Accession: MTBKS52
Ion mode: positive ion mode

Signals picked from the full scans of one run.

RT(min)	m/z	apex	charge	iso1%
5.82	171.991	1.3e1	-	-
5.85	182.985	1.1e1	-	-
5.87	141.956	3.2e1	-	-
5.89	111.980	2.4e1	-	-
5.89	112.015	2.3e1	-	-
5.92	237.948	1.6e1	-	-
5.92	100.509	1.2e1	-	-
5.92	117.938	1.0e1	-	-
5.93	114.969	1.2e1	-	-
5.94	1429.407	1.7e1	-	-
5.94	1467.469	1.7e1	-	-
5.98	159.963	1.2e1	-	-
5.99	186.954	3.8e1	-	-
5.99	169.978	1.4e1	-	-
6.00	112.957	1.2e1	-	-
6.00	211.130	5.3e1	-	-
6.01	236.936	1.1e1	-	-
6.02	111.019	5.1e1	-	-
6.03	100.509	1.3e1	-	-
6.05	154.993	1.2e1	-	-
6.07	353.075	1.3e1	-	-
6.08	171.993	1.6e1	-	-
6.08	115.965	1.5e1	-	-
6.09	659.195	4.5e1	1	36
6.09	115.961	1.5e1	-	-
6.09	154.990	1.3e1	-	-
6.10	141.959	3.9e1	-	-
6.11	139.993	1.3e1	-	-
6.12	671.180	2.2e1	-	-
6.13	186.962	3.7e1	-	-
6.14	139.021	1.1e1	-	-
6.14	156.963	1.0e1	-	-
6.18	154.985	1.0e1	-	-
6.19	128.951	5.1e1	-	-
6.19	169.979	1.6e1	-	-
6.20	241.890	1.0e1	-	-
6.23	557.164	3.3e1	-	-
6.24	111.982	2.4e1	-	-
6.24	115.075	1.4e1	-	-
6.25	186.955	4.2e1	-	-
6.25	115.962	1.6e1	-	-
6.26	100.507	1.2e1	-	-
6.26	158.001	1.1e1	-	-
6.27	689.205	3.4e1	1	47
6.27	115.967	1.7e1	-	-
6.28	145.931	1.6e1	-	-
6.28	331.081	1.3e1	-	-
6.31	431.131	1.8e1	-	-
6.32	399.196	3.1e1	-	-
6.34	130.964	5.5e1	1	7
6.35	457.111	1.6e1	-	-
6.35	143.961	1.2e1	-	-
6.36	169.975	1.7e1	-	-
6.36	112.958	1.4e1	-	-
6.36	111.518	1.0e1	-	-
6.37	478.141	2.1e1	-	-
6.38	447.212	3.1e1	-	-
6.38	111.986	2.0e1	-	-
6.38	258.885	1.0e1	-	-
6.39	139.986	1.2e1	-	-
6.40	873.169	4.2e1	-	-
6.40	111.982	2.1e1	-	-
6.41	797.267	4.1e1	-	-
6.41	171.995	1.4e1	-	-
6.42	141.959	4.6e1	-	-
6.42	778.210	1.4e1	-	-
6.42	418.077	1.0e1	-	-
6.44	186.953	3.0e1	-	-
6.44	145.932	1.1e1	-	-
6.44	115.965	2.1e1	-	-
6.48	419.098	2.8e1	-	-
6.48	729.200	2.0e1	-	-
6.49	166.085	1.8e1	-	-
6.52	111.987	2.2e1	-	-
6.52	114.967	1.5e1	-	-
6.54	236.936	1.1e1	-	-
6.55	130.008	1.0e1	-	-
6.59	154.988	1.3e1	-	-
6.60	241.888	1.2e1	-	-
6.62	115.966	1.5e1	-	-
6.64	186.957	4.7e1	-	-
6.66	110.018	2.1e1	-	-
6.66	112.956	1.2e1	-	-
6.66	236.937	1.3e1	-	-
6.68	100.508	1.3e1	-	-
6.70	128.951	5.9e1	-	-
6.71	111.983	2.0e1	-	-
6.72	186.959	4.3e1	-	-
6.72	112.963	1.3e1	-	-
6.73	115.962	2.1e1	-	-
6.74	100.508	1.3e1	-	-
6.74	145.929	1.1e1	-	-
6.79	159.961	1.2e1	-	-
6.81	285.170	2.1e1	-	-
6.81	111.519	1.6e1	-	-
6.81	139.985	1.6e1	-	-
6.82	110.018	2.1e1	-	-
6.83	128.952	5.8e1	-	-
6.83	100.505	1.2e1	-	-
6.84	169.973	1.9e1	-	-
6.85	171.993	1.5e1	-	-
6.86	112.956	1.9e1	-	-
6.87	114.967	1.1e1	-	-
6.88	100.508	1.3e1	-	-
6.89	159.960	1.0e1	-	-
6.90	156.966	1.1e1	-	-
6.91	182.979	1.6e1	-	-
6.91	169.976	1.5e1	-	-
6.93	467.278	1.0e1	-	-
6.95	186.956	4.2e1	-	-
6.95	159.965	1.4e1	-	-
7.00	616.295	1.3e1	-	-
7.02	497.138	3.0e1	-	-
7.02	1461.274	1.1e1	-	-
7.03	115.965	1.9e1	-	-
7.05	154.988	1.5e1	-	-
7.08	169.981	1.9e1	-	-
7.09	141.960	3.7e1	-	-
7.09	449.256	1.1e1	-	-
7.10	114.970	1.4e1	-	-
7.12	111.981	2.6e1	-	-
7.12	171.992	1.9e1	-	-
7.13	100.508	1.5e1	-	-
7.15	307.086	4.2e1	1	22
7.15	177.127	4.0e1	-	-
7.15	171.106	1.6e1	-	-
7.15	328.246	1.0e1	-	-
7.16	257.187	5.1e1	-	-
7.16	680.443	4.1e1	-	-
7.16	267.064	3.9e1	-	-
7.16	681.424	3.6e1	-	-
7.16	384.157	3.1e1	-	-
7.16	708.370	3.0e1	-	-
7.16	346.257	2.8e1	-	-
7.16	196.136	2.6e1	-	-
7.16	311.219	2.6e1	-	-
7.16	387.142	2.5e1	-	-
7.16	133.101	2.3e1	-	-
7.17	360.271	5.3e1	1	27
7.17	367.186	3.5e1	-	-
7.17	235.168	3.2e1	-	-
7.17	387.152	2.1e1	-	-
7.17	167.142	1.7e1	-	-
7.17	107.082	1.2e1	-	-
7.18	159.118	3.8e1	-	-
7.18	213.145	2.5e1	-	-
7.25	467.269	1.2e1	-	-
7.26	112.957	1.5e1	-	-
7.26	145.930	1.4e1	-	-
7.27	111.519	1.6e1	-	-
7.29	154.991	1.6e1	-	-
7.31	186.957	4.4e1	-	-
7.31	236.944	1.1e1	-	-
7.32	141.960	4.2e1	-	-
7.32	169.977	1.8e1	-	-
7.35	171.996	1.3e1	-	-
7.35	139.992	1.3e1	-	-
7.37	145.930	1.5e1	-	-
7.37	128.953	5.4e1	-	-
7.37	111.984	2.5e1	-	-
7.39	169.974	1.4e1	-	-
7.40	112.958	1.8e1	-	-
7.40	159.967	1.4e1	-	-
7.42	432.105	1.2e1	-	-
7.43	100.506	1.3e1	-	-
7.45	169.976	1.6e1	-	-
7.46	128.950	5.7e1	-	-
7.46	115.964	2.4e1	-	-
7.46	111.982	2.3e1	-	-
7.47	111.517	1.1e1	-	-
7.48	159.964	1.6e1	-	-
7.48	154.994	1.8e1	-	-
7.48	159.971	1.1e1	-	-
7.49	184.983	1.1e1	-	-
7.51	285.060	1.3e1	-	-
7.52	147.116	4.2e1	-	-
7.52	323.081	3.3e1	-	-
7.52	143.958	1.1e1	-	-
7.53	171.988	1.3e1	-	-
7.54	139.988	1.5e1	-	-
7.56	111.985	2.7e1	-	-
7.57	141.959	4.5e1	-	-
7.59	213.147	5.6e1	-	-
7.59	696.384	1.9e1	1	47
7.59	325.099	1.4e1	-	-
7.59	156.967	1.1e1	-	-
7.59	107.084	9.9e0	-	-
7.59	177.128	5.9e1	-	-
7.59	376.304	5.4e1	-	-
7.59	362.287	4.5e1	-	-
7.59	267.061	4.3e1	-	-
7.59	712.400	3.9e1	-	-
7.59	167.143	3.0e1	-	-
7.59	1100.568	2.9e1	-	-
7.59	179.144	2.6e1	-	-
7.59	721.400	2.6e1	-	-
7.59	426.171	1.9e1	-	-
7.60	177.125	5.2e1	-	-
7.60	389.163	2.9e1	-	-
7.60	625.465	2.6e1	-	-
7.60	1098.560	2.4e1	-	-
7.60	1099.539	1.1e1	-	-
7.60	111.081	1.0e1	-	-
7.61	150.132	1.3e1	-	-
7.62	112.959	1.0e1	-	-
7.64	100.506	1.2e1	-	-
7.64	157.998	1.1e1	-	-
7.64	143.962	1.0e1	-	-
7.67	154.990	1.3e1	-	-
7.69	137.132	2.8e1	-	-
7.69	121.101	2.6e1	-	-
7.69	467.272	1.9e1	-	-
7.70	133.101	3.1e1	-	-
7.70	135.116	2.5e1	-	-
7.70	536.149	2.0e1	-	-
7.70	599.308	1.4e1	-	-
7.70	123.076	1.1e1	-	-
7.70	119.086	3.3e1	-	-
7.70	480.235	1.7e1	-	-
7.70	486.248	1.0e1	-	-
7.71	504.208	2.8e1	-	-
7.75	111.983	2.4e1	-	-
7.76	143.958	1.4e1	-	-
7.76	112.957	1.4e1	-	-
7.77	139.984	1.7e1	-	-
7.77	139.021	1.1e1	-	-
7.78	154.989	1.3e1	-	-
7.79	130.965	5.8e1	-	-
7.80	141.958	4.5e1	-	-
7.80	156.968	1.2e1	-	-
7.81	115.964	2.1e1	-	-
7.81	241.885	1.4e1	-	-
7.81	169.975	1.5e1	-	-
7.86	157.997	1.2e1	-	-
7.86	139.988	1.4e1	-	-
7.89	115.961	1.9e1	-	-
7.91	186.956	5.1e1	-	-
7.91	139.991	1.6e1	-	-
7.92	241.888	1.4e1	-	-
7.92	100.507	1.9e1	-	-
7.92	145.932	1.5e1	-	-
7.94	171.993	1.3e1	-	-
7.96	154.995	1.5e1	-	-
7.97	117.933	1.4e1	-	-
7.97	117.958	1.0e1	-	-
7.99	111.982	2.7e1	-	-
7.99	258.888	1.2e1	-	-
8.02	141.962	4.2e1	-	-
8.03	154.988	1.6e1	-	-
8.05	115.967	2.0e1	-	-
8.06	115.962	1.7e1	-	-
8.07	139.987	1.5e1	-	-
8.08	114.972	1.0e1	-	-
8.08	111.517	1.2e1	-	-
8.08	145.930	1.1e1	-	-
8.09	128.951	5.3e1	-	-
8.09	141.958	3.5e1	-	-
8.09	171.996	1.3e1	-	-
8.10	110.017	2.7e1	-	-
8.10	111.981	2.3e1	-	-
8.13	158.003	1.2e1	-	-
8.16	130.967	5.5e1	-	-
8.16	111.987	2.1e1	-	-
8.16	149.023	1.7e1	-	-
8.17	171.990	1.4e1	-	-
8.18	236.941	1.1e1	-	-
8.19	117.962	1.1e1	-	-
8.22	111.983	2.7e1	-	-
8.22	158.000	1.3e1	-	-
8.24	139.986	1.6e1	-	-
8.29	159.968	1.3e1	-	-
8.29	112.514	1.1e1	-	-
8.33	159.965	1.4e1	-	-
8.33	156.969	1.1e1	-	-
8.33	1461.959	1.0e1	-	-
8.34	184.981	1.3e1	-	-
8.34	112.958	1.2e1	-	-
8.37	128.953	4.9e1	-	-
8.39	110.016	2.3e1	-	-
8.39	154.989	2.2e1	-	-
8.39	258.889	1.0e1	-	-
8.40	117.939	1.3e1	-	-
8.40	158.153	1.3e1	-	-
8.41	112.961	1.9e1	-	-
8.41	114.970	1.1e1	-	-
8.42	143.957	1.5e1	-	-
8.46	139.988	2.4e1	-	-
8.46	111.518	1.6e1	-	-
8.51	154.990	1.6e1	-	-
8.52	265.109	2.4e1	-	-
8.52	115.964	2.1e1	-	-
8.52	271.186	1.4e1	-	-
8.53	111.985	2.7e1	-	-
8.57	467.266	1.1e1	-	-
8.58	186.958	4.3e1	-	-
8.58	111.981	1.9e1	-	-
8.60	159.961	1.9e1	-	-
8.60	157.997	1.1e1	-	-
8.61	141.961	3.9e1	-	-
8.61	182.979	2.0e1	-	-
8.63	159.965	1.3e1	-	-
8.63	113.015	1.1e1	-	-
8.63	143.956	1.1e1	-	-
8.65	128.953	4.7e1	-	-
8.67	335.252	1.0e1	-	-
8.68	265.105	4.6e1	-	-
8.68	154.988	1.7e1	-	-
8.68	140.994	1.1e1	-	-
8.70	182.984	1.2e1	-	-
8.71	169.981	1.6e1	-	-
8.74	156.963	9.9e0	-	-
8.76	141.959	4.1e1	-	-
8.76	139.987	2.5e1	-	-
8.77	110.017	2.7e1	-	-
8.77	117.960	1.0e1	-	-
8.79	111.984	2.8e1	-	-
8.81	241.883	1.6e1	-	-
8.81	159.964	1.5e1	-	-
8.82	141.962	4.2e1	-	-
8.82	139.992	2.3e1	-	-
8.85	100.507	2.0e1	-	-
8.86	154.993	1.6e1	-	-
8.86	143.960	1.2e1	-	-
8.89	476.286	1.1e1	-	-
8.90	275.200	3.6e1	-	-
8.90	449.261	1.2e1	-	-
8.90	334.231	1.2e1	-	-
8.91	115.965	2.2e1	-	-
8.91	536.336	2.1e1	-	-
8.95	169.974	1.5e1	-	-
8.96	186.958	4.4e1	-	-
8.96	143.961	1.5e1	-	-
8.96	140.992	1.2e1	-	-
8.98	236.936	1.1e1	-	-
9.02	258.885	1.2e1	-	-
9.03	114.968	1.3e1	-	-
9.08	139.992	2.0e1	-	-
9.09	128.951	4.8e1	-	-
9.09	141.959	4.3e1	-	-
9.09	117.956	1.3e1	-	-
9.10	241.886	1.6e1	-	-
9.11	145.933	1.0e1	-	-
9.12	425.138	4.5e1	-	-
9.12	486.095	3.6e1	-	-
9.12	791.369	2.3e1	-	-
9.12	236.940	1.3e1	-	-
9.12	147.065	1.3e1	-	-
9.12	281.102	4.1e1	-	-
9.12	440.094	1.1e1	-	-
9.12	171.997	1.0e1	-	-
9.13	466.223	5.7e1	-	-
9.14	419.229	3.4e1	-	-
9.16	141.958	4.2e1	-	-
9.17	154.995	1.2e1	-	-
9.18	258.240	5.9e1	-	-
9.18	186.961	3.6e1	-	-
9.18	241.881	1.5e1	-	-
9.18	159.969	1.3e1	-	-
9.18	112.514	1.1e1	-	-
9.19	169.973	1.6e1	-	-
9.20	182.975	1.5e1	-	-
9.20	169.980	1.4e1	-	-
9.20	143.957	1.2e1	-	-
9.22	186.958	3.9e1	-	-
9.23	111.519	1.5e1	-	-
9.24	337.266	1.0e1	-	-
9.26	141.960	4.3e1	-	-
9.26	182.982	1.7e1	-	-
9.26	467.271	1.1e1	-	-
9.28	130.967	5.0e1	-	-
9.28	171.992	1.3e1	-	-
9.29	179.108	1.1e1	-	-
9.30	186.958	3.9e1	-	-
9.32	241.883	1.8e1	-	-
9.33	112.517	1.1e1	-	-
9.36	186.955	3.9e1	-	-
9.36	111.983	2.6e1	-	-
9.37	159.967	1.6e1	-	-
9.37	112.960	1.4e1	-	-
9.39	241.886	1.2e1	-	-
9.39	143.959	1.6e1	-	-
9.39	158.000	1.1e1	-	-
9.40	337.272	1.3e1	-	-
9.40	165.982	1.1e1	-	-
9.43	139.988	2.5e1	-	-
9.44	113.963	5.8e1	-	-
9.49	130.008	1.0e1	-	-
9.50	111.521	1.3e1	-	-
9.54	186.960	4.1e1	-	-
9.54	241.888	1.7e1	-	-
9.55	139.022	1.3e1	-	-
9.56	139.989	2.7e1	-	-
9.56	111.985	2.0e1	-	-
9.57	158.001	1.1e1	-	-
9.60	115.965	2.3e1	-	-
9.60	112.518	1.3e1	-	-
9.61	184.984	1.8e1	-	-
9.62	184.989	1.2e1	-	-
9.62	140.991	1.0e1	-	-
9.63	139.986	3.1e1	-	-
